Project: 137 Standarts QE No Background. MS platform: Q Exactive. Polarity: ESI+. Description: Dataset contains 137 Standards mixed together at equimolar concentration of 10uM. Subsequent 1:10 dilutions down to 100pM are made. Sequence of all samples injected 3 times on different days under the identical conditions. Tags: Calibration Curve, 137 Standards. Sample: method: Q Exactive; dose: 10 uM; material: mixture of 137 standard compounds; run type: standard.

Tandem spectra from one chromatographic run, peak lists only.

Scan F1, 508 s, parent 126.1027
- 81.0452   3
- 82.0656   7
- 83.0609   5
- 84.0563   5
- 84.0687   2
- 84.0812   5
- 85.0402   2
- 85.0765   28
- 86.0843   8
- 96.0811   5
- 97.0764   2
- 98.0717   2
- 99.0920   4
- 109.0763   37
- 126.1026   100

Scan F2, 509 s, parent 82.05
- 80.0500   2
- 80.0579   2
- 82.0485   37
- 82.0531   100

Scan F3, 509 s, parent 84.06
- 84.0449   100
- 84.0562   20
- 84.0642   22
- 84.0811   3

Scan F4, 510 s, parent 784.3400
- 345.0864   24
- 346.0940   23
- 347.1024   100
- 348.1100   26
- 360.0998   12
- 361.1088   13
- 362.1133   9
- 454.1404   18
- 456.1525   4
- 482.1706   13
- 483.1768   9
- 511.1723   29
- 512.1820   16
- 522.2010   11
- 540.2147   5
- 639.2890   12
- 674.2902   7
- 706.3156   3
- 725.3177   3
- 734.3101   10

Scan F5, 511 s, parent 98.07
- 77.9994   5
- 81.0453   27
- 87.0045   18
- 90.9482   2
- 96.0097   1
- 98.0717   100

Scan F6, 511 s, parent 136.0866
- 82.0656   2
- 83.0610   2
- 91.0548   2
- 93.0449   2
- 94.0655   2
- 95.0608   33
- 96.0686   18
- 107.0611   2
- 109.0763   26
- 111.0280   1
- 119.0607   5
- 136.0868   100

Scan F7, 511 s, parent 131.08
- 85.0765   89
- 87.0044   24
- 88.0047   100
- 89.9404   9
- 97.0100   36
- 98.0475   23
- 107.9509   10
- 115.9642   27

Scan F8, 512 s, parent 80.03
- 80.0210   34
- 80.0252   100
- 80.0500   22

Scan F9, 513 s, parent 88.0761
- 86.0068   2
- 88.0761   100

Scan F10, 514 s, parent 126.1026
- 81.0453   2
- 82.0657   7
- 83.0609   5
- 84.0562   7
- 84.0688   2
- 84.0812   4
- 85.0402   2
- 85.0765   28
- 86.0843   9
- 96.0813   5
- 97.0764   1
- 98.0717   2
- 99.0920   3
- 109.0763   38
- 111.0791   2
- 112.0631   1
- 126.1026   100

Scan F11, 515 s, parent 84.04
- 84.0449   100
- 84.0562   24
- 84.0642   26
- 84.0813   4

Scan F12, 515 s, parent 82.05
- 80.0500   3
- 80.0580   5
- 82.0485   41
- 82.0531   100

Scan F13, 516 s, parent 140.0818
- 81.0453   6
- 82.0657   3
- 97.0765   6
- 98.0717   100
- 99.0557   20
- 99.0921   5
- 116.9721   20
- 122.0714   52
- 123.0557   6
- 123.0919   6
- 140.0818   39

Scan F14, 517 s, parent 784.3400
- 345.0863   34
- 346.0935   19
- 347.1022   100
- 348.1098   18
- 360.0987   12
- 361.1058   9
- 362.1106   11
- 454.1379   20
- 482.1711   15
- 483.1776   8
- 510.1672   4
- 511.1742   27
- 512.1790   13
- 522.1991   4
- 540.2130   4
- 639.2922   12
- 674.2875   8
- 724.3278   3
- 734.3061   8
- 752.3172   4

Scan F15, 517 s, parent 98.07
- 77.9993   1
- 81.0453   28
- 87.0046   10
- 90.9484   2
- 98.0717   100

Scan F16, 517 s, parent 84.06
- 84.0449   100
- 84.0562   32
- 84.0642   32
- 84.0813   6

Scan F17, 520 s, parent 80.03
- 80.0210   31
- 80.0251   100
- 80.0500   21

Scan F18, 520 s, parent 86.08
- 78.8716   3
- 86.0798   100

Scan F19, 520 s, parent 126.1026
- 81.0453   2
- 82.0656   6
- 83.0609   6
- 84.0562   9
- 84.0812   3
- 85.0402   1
- 85.0765   26
- 86.0843   8
- 96.0813   4
- 97.0762   1
- 98.0716   2
- 99.0919   3
- 109.0763   32
- 111.0794   1
- 112.0633   1
- 126.1026   100

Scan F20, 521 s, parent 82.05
- 79.9079   3
- 82.0486   44
- 82.0531   100

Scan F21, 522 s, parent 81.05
- 79.0548   100

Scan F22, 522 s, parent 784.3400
- 345.0867   27
- 346.0945   22
- 347.1022   100
- 348.1104   26
- 360.0972   9
- 361.1053   15
- 362.1126   8
- 454.1379   19
- 456.1545   4
- 482.1710   11
- 483.1789   7
- 510.1633   4
- 511.1734   34
- 512.1809   9
- 522.2026   8
- 540.2138   12
- 639.2958   10
- 674.2840   8
- 734.3054   8

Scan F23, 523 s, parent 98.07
- 77.9992   2
- 81.0453   25
- 81.0704   1
- 87.0045   8
- 90.9480   1
- 98.0717   100

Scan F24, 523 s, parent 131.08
- 85.0765   100
- 88.0048   33
- 89.9405   5
- 97.0099   19
- 98.0479   8
- 107.9508   4
- 115.9644   7
- 116.9720   5

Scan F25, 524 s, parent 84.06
- 84.0449   100
- 84.0562   44
- 84.0642   27
- 84.0812   6

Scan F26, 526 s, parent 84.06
- 84.0449   100
- 84.0562   61
- 84.0642   43
- 84.0812   6

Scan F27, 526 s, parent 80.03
- 80.0210   34
- 80.0252   100
- 80.0500   23

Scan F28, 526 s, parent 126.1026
- 81.0453   2
- 82.0655   7
- 83.0609   6
- 84.0561   10
- 84.0687   2
- 84.0812   4
- 85.0401   1
- 85.0765   31
- 86.0844   8
- 96.0812   5
- 98.0717   1
- 99.0921   3
- 109.0763   39
- 111.0794   2
- 126.1026   100

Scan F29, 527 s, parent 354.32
- 75.0266   57
- 77.0060   48
- 79.0216   30
- 83.0859   4
- 83.1136   4
- 93.0370   56
- 95.0163   99
- 97.1015   4
- 99.0632   9
- 107.0527   19
- 117.0732   100
- 121.0683   7
- 131.0887   95
- 134.9528   4
- 135.0835   17
- 145.1038   10
- 147.0832   20
- 152.1792   4
- 163.1136   5
- 295.2794   6
- 313.2921   9
- 331.3021   10

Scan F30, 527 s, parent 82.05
- 81.0454   40
- 82.0209   18
- 82.0485   47
- 82.0531   100
- 82.0657   71

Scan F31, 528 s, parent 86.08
- 85.0764   17
- 86.0375   15
- 86.0435   75
- 86.0605   65
- 86.0798   100
- 86.0844   67
- 86.0969   27

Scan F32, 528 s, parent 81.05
- 79.0548   100

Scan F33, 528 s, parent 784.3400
- 345.0867   35
- 346.0939   22
- 347.1020   100
- 348.1103   26
- 360.0972   8
- 361.1045   14
- 362.1133   10
- 454.1394   21
- 482.1707   10
- 511.1746   25
- 512.1833   10
- 522.2024   8
- 540.2119   9
- 639.2902   9
- 674.2814   9
- 734.3002   7

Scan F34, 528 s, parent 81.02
- 79.0548   9
- 81.0176   100

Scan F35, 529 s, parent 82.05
- 80.0497   2
- 82.0485   49
- 82.0531   100

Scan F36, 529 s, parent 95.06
- 93.0702   7
- 95.0608   100

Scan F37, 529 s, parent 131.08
- 85.0765   100
- 88.0047   20
- 89.9403   6
- 97.0102   5
- 98.0480   12
- 113.0700   3

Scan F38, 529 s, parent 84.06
- 84.0449   100
- 84.0562   72
- 84.0642   49
- 84.0812   9

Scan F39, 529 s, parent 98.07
- 81.0452   23
- 83.0568   1
- 87.0045   4
- 98.0717   100

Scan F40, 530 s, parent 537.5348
- 281.2947   23
- 282.2787   100
- 299.3054   12

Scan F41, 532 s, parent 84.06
- 83.0607   1
- 84.0449   97
- 84.0562   100
- 84.0642   54
- 84.0812   10

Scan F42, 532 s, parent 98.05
- 77.9995   3
- 80.0503   3
- 81.0452   100
- 87.0045   5
- 98.0478   96

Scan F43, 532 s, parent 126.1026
- 81.0452   2
- 82.0657   7
- 83.0607   5
- 84.0561   10
- 84.0687   2
- 84.0813   4
- 85.0402   2
- 85.0765   36
- 86.0843   10
- 96.0811   6
- 98.0718   2
- 99.0922   3
- 109.0763   46
- 111.0792   2
- 126.1026   100

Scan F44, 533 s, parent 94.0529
- 93.0450   18
- 94.0416   24
- 94.0530   26
- 94.0655   100

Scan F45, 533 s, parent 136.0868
- 83.0609   2
- 93.0451   2
- 95.0608   40
- 96.0685   18
- 108.0547   2
- 109.0110   1
- 109.0763   24
- 119.0605   3
- 136.0868   100

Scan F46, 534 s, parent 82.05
- 81.0451   49
- 81.9977   4
- 82.0208   6
- 82.0485   44
- 82.0531   100
- 82.0655   72

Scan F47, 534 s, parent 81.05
- 79.0547   100

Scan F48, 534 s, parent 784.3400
- 345.0859   29
- 346.0942   23
- 347.1021   100
- 348.1106   23
- 360.0990   12
- 361.1090   10
- 362.1125   8
- 454.1386   19
- 456.1534   3
- 482.1695   12
- 483.1783   3
- 511.1739   29
- 512.1831   14
- 522.2017   7
- 540.2128   9
- 639.2955   10
- 674.2828   9
- 734.3088   5

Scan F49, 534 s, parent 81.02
- 79.0547   12
- 81.0175   100

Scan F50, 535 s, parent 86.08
- 85.0764   27
- 86.0372   17
- 86.0434   84
- 86.0605   71
- 86.0733   15
- 86.0797   100
- 86.0844   89
- 86.0969   24

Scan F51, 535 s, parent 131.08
- 85.0765   100
- 86.0607   3
- 88.0048   28
- 89.9404   13
- 97.0097   5
- 98.0478   17

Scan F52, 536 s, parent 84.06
- 76.9860   1
- 84.0562   100

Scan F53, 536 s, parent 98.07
- 80.0500   1
- 81.0452   26
- 87.0046   2
- 98.0717   100

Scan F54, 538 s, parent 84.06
- 84.0449   76
- 84.0561   100
- 84.0639   40
- 84.0812   10

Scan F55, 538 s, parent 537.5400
- 281.2945   25
- 282.2786   100
- 299.3058   13

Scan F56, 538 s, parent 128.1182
- 85.0765   15
- 111.0919   100
- 128.1182   15

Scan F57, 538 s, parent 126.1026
- 82.0655   6
- 83.0609   5
- 84.0561   15
- 84.0812   4
- 85.0765   40
- 86.0843   15
- 96.0811   6
- 99.0918   3
- 109.0762   43
- 111.0802   2
- 126.1026   100

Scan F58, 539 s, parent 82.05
- 80.0501   3
- 80.0584   4
- 82.0485   47
- 82.0531   100

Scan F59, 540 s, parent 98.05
- 81.0452   100
- 98.0478   97

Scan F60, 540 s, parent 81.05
- 79.0547   100

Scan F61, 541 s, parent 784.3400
- 345.0860   33
- 346.0938   21
- 347.1019   100
- 348.1091   32
- 358.0399   3
- 360.0972   11
- 361.1069   6
- 390.1118   3
- 454.1385   21
- 456.1565   5
- 482.1696   11
- 483.1791   5
- 496.3890   4
- 510.1660   5
- 511.1753   30
- 512.1812   15
- 522.2048   11
- 540.2126   5
- 639.2934   19
- 674.2813   7
- 692.2993   3
- 734.3096   4

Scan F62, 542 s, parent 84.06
- 83.0608   1
- 84.0449   66
- 84.0562   100
- 84.0642   52
- 84.0812   10

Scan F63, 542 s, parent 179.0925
- 95.0607   17
- 120.0555   3
- 137.0820   100
- 179.0925   18
